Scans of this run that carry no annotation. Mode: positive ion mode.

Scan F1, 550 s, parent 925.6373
peak_mz	146.984	188.964	200.931	200.959	216.932	226.912	226.948	243.941	291.233	307.256	312.038	327.237	331.270	354.836	378.920	404.920	472.894	514.864	542.493	546.468	582.873	583.877	666.393	666.463	667.497	723.502	725.465	725.556	726.541	810.586	921.665	922.021	922.658	923.003	923.626	925.640
Relative intensity	1.1	0.7	0.7	1.3	1.0	0.9	2.4	0.6	0.7	0.7	0.7	0.7	0.8	0.6	1.3	0.8	0.6	0.7	1.4	0.6	0.8	0.6	0.9	1.7	0.9	0.6	1.1	4.4	2.0	0.6	0.9	1.1	0.6	0.8	0.8	100.0

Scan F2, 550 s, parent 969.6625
peak_mz	146.973	158.953	159.975	164.925	171.086	209.115	216.918	226.952	227.941	270.988	294.942	336.932	357.008	368.888	430.927	468.811	472.883	491.846	498.895	531.211	532.912	560.230	725.507	725.560	776.480	808.559	810.645	811.602	834.580	969.667
Relative intensity	1.3	2.8	2.0	1.4	1.6	1.4	1.6	6.5	1.7	1.3	3.2	1.5	1.3	2.1	3.1	1.4	1.5	1.7	1.9	1.2	1.3	1.3	2.0	2.2	1.3	1.4	2.0	1.5	1.6	100.0

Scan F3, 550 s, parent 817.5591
peak_mz	121.068	158.965	159.127	163.153	184.070	200.954	216.912	221.007	226.950	242.940	312.022	336.929	352.892	378.895	437.172	544.245	666.475	813.614	814.580	815.439	815.525	817.556
Relative intensity	2.8	9.5	3.9	2.8	5.7	8.6	8.6	2.9	14.7	3.1	2.9	3.2	3.2	3.1	3.3	2.8	2.7	2.9	3.2	3.0	7.8	100.0

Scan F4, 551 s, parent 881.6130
peak_mz	107.085	146.982	226.960	271.168	280.994	362.919	605.551	606.553	627.536	629.551	751.462	751.527	752.529	753.545	810.535	810.597	811.477	811.610	812.625	878.578	879.601	879.650	881.614
Relative intensity	0.6	1.7	0.5	0.6	0.5	0.7	0.6	0.6	1.6	0.5	0.6	1.7	1.1	0.5	1.4	1.9	0.6	1.5	1.1	0.7	0.9	1.2	100.0

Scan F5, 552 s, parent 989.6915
peak_mz	109.105	158.964	164.930	184.074	192.916	219.101	226.955	293.206	300.887	308.251	583.179	632.808	725.545	726.571	985.697	989.692
Relative intensity	2.8	3.7	4.0	2.6	2.6	2.8	4.1	2.5	4.3	3.5	2.4	2.5	3.8	2.4	2.6	100.0

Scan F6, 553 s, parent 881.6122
peak_mz	120.966	121.044	146.986	164.913	184.073	196.096	197.086	226.946	235.067	271.169	271.944	292.235	307.263	335.224	599.342	606.554	627.473	627.530	628.539	725.556	751.510	810.604	811.540	811.602	812.607	878.637	881.614
Relative intensity	0.8	0.7	2.3	0.7	1.4	1.0	1.8	1.1	0.7	0.8	0.8	0.7	0.9	0.7	0.7	0.9	0.7	1.6	1.2	0.7	1.3	1.9	0.8	0.7	1.2	1.2	100.0

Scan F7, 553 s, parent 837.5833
peak_mz	97.070	165.093	184.072	226.946	332.269	362.935	430.890	835.498	835.573	837.587
Relative intensity	0.5	0.5	1.8	1.4	0.6	0.6	0.6	0.5	0.8	100.0

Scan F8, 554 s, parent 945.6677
peak_mz	119.086	146.984	226.937	269.234	307.252	410.274	410.842	605.543	627.537	749.527	750.532	751.457	751.533	752.514	808.626	810.568	810.599	811.534	811.615	812.573	812.615	898.995	942.606	945.665
Relative intensity	1.6	6.5	3.0	2.2	1.8	1.4	1.3	2.3	2.7	1.9	1.7	1.4	1.4	1.8	2.5	4.6	4.9	1.3	3.9	1.4	1.8	1.5	2.0	100.0

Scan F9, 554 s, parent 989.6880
peak_mz	121.104	175.144	184.075	226.948	232.895	232.914	236.161	291.237	308.292	438.774	566.869	725.553	726.564	986.704	989.698
Relative intensity	4.7	5.7	13.4	7.7	4.6	7.6	4.5	4.9	4.5	4.5	4.7	7.2	7.1	6.9	100.0

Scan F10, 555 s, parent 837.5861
peak_mz	111.077	146.983	158.967	184.071	210.115	226.952	362.925	627.523	833.620	834.614	837.586
Relative intensity	0.5	0.9	0.6	0.9	0.6	2.8	1.2	0.5	0.7	0.6	100.0

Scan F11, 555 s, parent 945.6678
peak_mz	146.983	147.064	200.949	226.953	254.885	307.258	352.897	413.774	625.449	749.499	751.493	751.539	810.495	810.571	810.617	811.608	812.595	942.667	943.707	945.661
Relative intensity	5.0	1.5	1.7	2.7	1.4	2.0	1.5	1.4	1.5	1.5	1.4	3.5	1.6	3.8	7.3	6.9	1.5	2.1	1.4	100.0

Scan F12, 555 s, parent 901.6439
peak_mz	158.970	184.079	226.956	250.890	307.259	308.271	384.877	412.165	484.298	666.496	767.549	898.663	899.488	899.663	899.741	901.640
Relative intensity	0.9	2.3	4.0	0.9	1.2	1.6	1.1	0.9	0.9	0.9	1.1	1.7	1.6	6.4	1.2	100.0

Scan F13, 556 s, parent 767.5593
peak_mz	121.066	208.180	209.062	216.933	218.920	226.916	226.946	269.229	331.272	340.033	351.244	362.929	368.930	430.900	439.262	439.297	440.293	457.286	498.402	577.493	765.485	765.547	767.566
Relative intensity	5.2	4.4	4.4	4.6	7.2	5.5	29.5	4.5	4.8	4.4	9.3	6.7	5.6	6.3	5.5	6.3	7.4	4.6	4.6	4.4	7.6	27.3	100.0

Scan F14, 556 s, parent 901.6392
peak_mz	146.984	158.960	184.076	200.954	216.930	222.883	226.947	232.912	284.917	307.260	331.262	352.902	368.880	422.899	430.871	529.221	749.538	768.553	833.547	899.545	899.671	901.638
Relative intensity	0.9	1.3	2.1	0.9	0.9	0.9	2.3	1.1	0.9	1.9	0.8	0.8	0.9	0.8	0.8	1.0	0.8	1.1	0.8	0.8	3.9	100.0

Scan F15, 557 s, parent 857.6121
peak_mz	146.968	146.984	158.959	216.913	226.953	294.002	294.885	307.261	310.968	365.897	386.850	542.364	542.487	543.499	554.326	584.240	666.416	666.474	667.488	725.468	725.534	725.602	726.549	854.596	855.164	855.591	857.611
Relative intensity	0.8	1.9	1.1	0.9	3.2	0.9	0.9	2.0	0.8	0.8	0.9	1.1	2.6	0.9	1.1	0.9	1.1	2.8	1.4	1.1	1.5	1.0	1.0	1.2	1.0	1.3	100.0

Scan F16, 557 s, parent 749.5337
peak_mz	135.003	142.941	164.921	184.075	200.955	216.924	226.948	241.103	301.167	360.332	366.199	400.324	410.847	531.958	721.325	747.502	747.538	747.679	749.532
Relative intensity	0.8	0.9	2.5	0.8	1.2	1.4	1.8	0.6	0.7	0.8	0.6	0.7	0.9	0.7	0.7	1.0	1.7	0.6	100.0

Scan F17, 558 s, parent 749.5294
peak_mz	164.922	216.926	226.953	623.388	666.487	746.474	747.477	749.531
Relative intensity	0.9	1.0	2.1	0.5	0.7	0.5	0.7	100.0

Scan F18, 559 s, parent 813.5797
peak_mz	146.984	164.926	184.073	200.952	216.921	226.932	226.957	239.092	269.236	336.924	344.979	355.062	383.906	404.908	466.223	605.508	605.553	606.543	607.545	626.509	627.482	627.529	628.484	628.528	743.508	744.563	751.483	751.538	752.422	752.485	752.535	809.581	810.593	811.537	811.602	813.580
Relative intensity	10.2	1.9	1.8	4.0	1.2	1.9	1.4	1.8	1.1	0.9	1.0	2.6	1.0	1.1	1.0	1.3	5.4	1.4	1.1	1.2	2.4	4.4	1.7	4.9	1.0	1.1	2.4	3.2	1.5	2.4	2.4	1.2	4.0	3.2	3.3	100.0

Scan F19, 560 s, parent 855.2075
peak_mz	164.915	167.060	176.071	225.055	226.956	232.859	232.913	299.027	299.061	300.066	307.182	307.261	308.267	310.924	326.834	355.069	356.055	357.065	359.027	360.021	361.003	371.106	373.065	374.062	378.910	542.462	560.417	560.489	667.476	851.471	851.516	851.590	852.457	852.596	853.619	855.205
Relative intensity	1.4	1.8	1.3	1.5	3.0	1.7	2.9	1.3	2.4	1.3	1.8	5.9	2.6	2.1	1.7	4.0	1.4	3.5	2.5	2.9	1.7	2.7	1.5	1.7	2.2	1.5	1.3	2.0	1.4	2.1	2.0	8.4	1.5	8.1	6.5	100.0

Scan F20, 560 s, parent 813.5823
peak_mz	146.981	184.077	200.959	216.930	226.956	242.931	267.262	270.978	303.019	307.263	308.258	336.918	355.079	413.324	439.314	467.254	539.256	560.459	560.509	605.461	605.562	606.555	627.530	628.522	629.522	666.508	751.518	752.527	753.523	809.630	810.496	810.544	810.594	811.487	811.598	813.582
Relative intensity	8.1	2.1	1.6	1.1	0.9	0.6	0.7	0.7	0.7	1.1	1.3	1.1	0.8	0.8	0.7	1.0	0.6	0.7	1.7	0.7	1.6	1.6	3.8	2.0	1.0	0.8	1.7	2.7	0.7	0.8	0.9	2.3	2.9	0.9	3.0	100.0

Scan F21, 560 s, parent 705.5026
peak_mz	158.962	164.919	184.019	184.074	184.884	185.044	185.078	200.951	216.915	226.949	437.182	441.225	560.500	561.472	572.454	573.463	579.346	703.461	703.498	703.577	703.630	705.505
Relative intensity	1.4	0.6	0.6	26.3	1.0	0.7	1.1	0.5	0.6	3.7	0.5	0.6	0.6	0.8	0.8	0.6	1.3	0.8	1.2	1.2	0.9	100.0

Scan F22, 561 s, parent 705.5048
peak_mz	158.966	184.074	185.075	226.952	560.510	561.496	572.462	579.365	619.396	702.607	703.479	703.585	705.504
Relative intensity	2.0	34.0	1.3	1.8	0.8	0.8	0.8	1.6	0.9	0.9	1.1	0.8	100.0

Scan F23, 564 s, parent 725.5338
peak_mz	146.983	191.027	277.042	374.251	375.200	502.484	542.387	542.489	543.492	544.448	560.386	560.496	561.509	586.526	599.391	639.421	666.479	667.449	667.487	668.480	685.427	686.443	722.531	723.454	723.549	725.533
Relative intensity	2.6	0.5	0.5	0.5	0.5	0.8	0.6	6.8	2.4	0.7	0.6	6.1	0.9	0.5	0.6	0.6	4.0	1.2	1.7	0.9	0.8	0.8	0.5	0.6	0.6	100.0

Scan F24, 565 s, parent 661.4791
peak_mz	164.914	320.860	535.321	659.533	661.482
Relative intensity	1.6	1.5	2.3	4.1	100.0

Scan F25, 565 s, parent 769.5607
peak_mz	129.076	158.964	161.009	164.007	184.970	200.959	216.927	226.949	252.266	264.250	264.278	265.274	269.252	362.939	386.916	560.420	560.482	561.441	561.501	575.542	704.650	754.616	766.550	769.562
Relative intensity	1.9	9.7	1.9	1.9	2.6	3.0	3.6	24.4	3.3	8.4	8.2	3.8	1.9	2.0	1.9	2.4	6.4	2.6	6.3	2.0	2.2	2.0	2.1	100.0

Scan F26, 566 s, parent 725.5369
peak_mz	111.112	134.990	146.982	168.967	190.043	200.952	226.958	229.028	311.307	418.305	437.141	466.437	477.328	542.489	543.489	544.503	560.364	560.502	561.489	586.516	587.480	587.531	599.387	666.345	666.476	667.435	667.495	668.484	685.451	686.464	722.471	723.462	723.542	725.533
Relative intensity	0.9	1.0	3.3	0.8	1.1	2.0	3.5	1.0	1.0	0.8	1.0	0.9	0.8	13.1	3.6	1.8	1.5	4.7	0.9	2.4	0.9	1.0	1.0	1.0	5.7	2.4	4.1	1.8	4.4	1.5	0.9	1.0	1.1	100.0

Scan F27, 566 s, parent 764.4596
peak_mz	107.968	130.044	158.965	159.964	160.002	184.072	200.950	225.109	226.901	226.950	263.234	299.167	307.265	324.902	404.911	457.270	560.232	560.272	560.358	560.501	561.501	562.511	631.611
Relative intensity	2.5	2.4	100.0	3.2	2.3	15.2	7.3	2.3	3.8	64.7	2.5	2.4	4.1	2.8	2.3	3.2	3.0	2.8	2.3	23.5	13.2	5.9	2.4

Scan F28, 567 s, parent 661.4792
peak_mz	135.002	158.966	264.264	320.893	440.200	477.249	658.551	659.561	661.482
Relative intensity	3.9	5.9	4.2	3.2	3.2	3.4	5.1	3.7	100.0

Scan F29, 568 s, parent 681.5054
peak_mz	132.037	216.922	226.950	231.227	264.252	270.969	310.323	348.119	487.303	555.365	560.471	560.511	679.447	679.517	679.571	681.503
Relative intensity	0.7	0.7	1.2	0.8	0.7	0.7	0.7	0.7	0.7	1.7	1.4	0.9	1.2	0.7	1.2	100.0

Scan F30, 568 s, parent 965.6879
peak_mz	113.099	158.966	216.910	226.950	242.857	283.177	283.230	283.258	291.225	294.942	327.250	336.920	362.906	362.928	400.233	421.151	430.924	560.459	560.518	567.346	963.695	965.691
Relative intensity	2.0	5.8	2.6	31.9	1.6	1.9	1.8	2.2	1.7	4.7	1.7	1.8	4.3	4.2	1.6	1.7	2.9	2.4	2.7	1.8	2.6	100.0

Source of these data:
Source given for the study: animalia
Acquired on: maXis
Preparation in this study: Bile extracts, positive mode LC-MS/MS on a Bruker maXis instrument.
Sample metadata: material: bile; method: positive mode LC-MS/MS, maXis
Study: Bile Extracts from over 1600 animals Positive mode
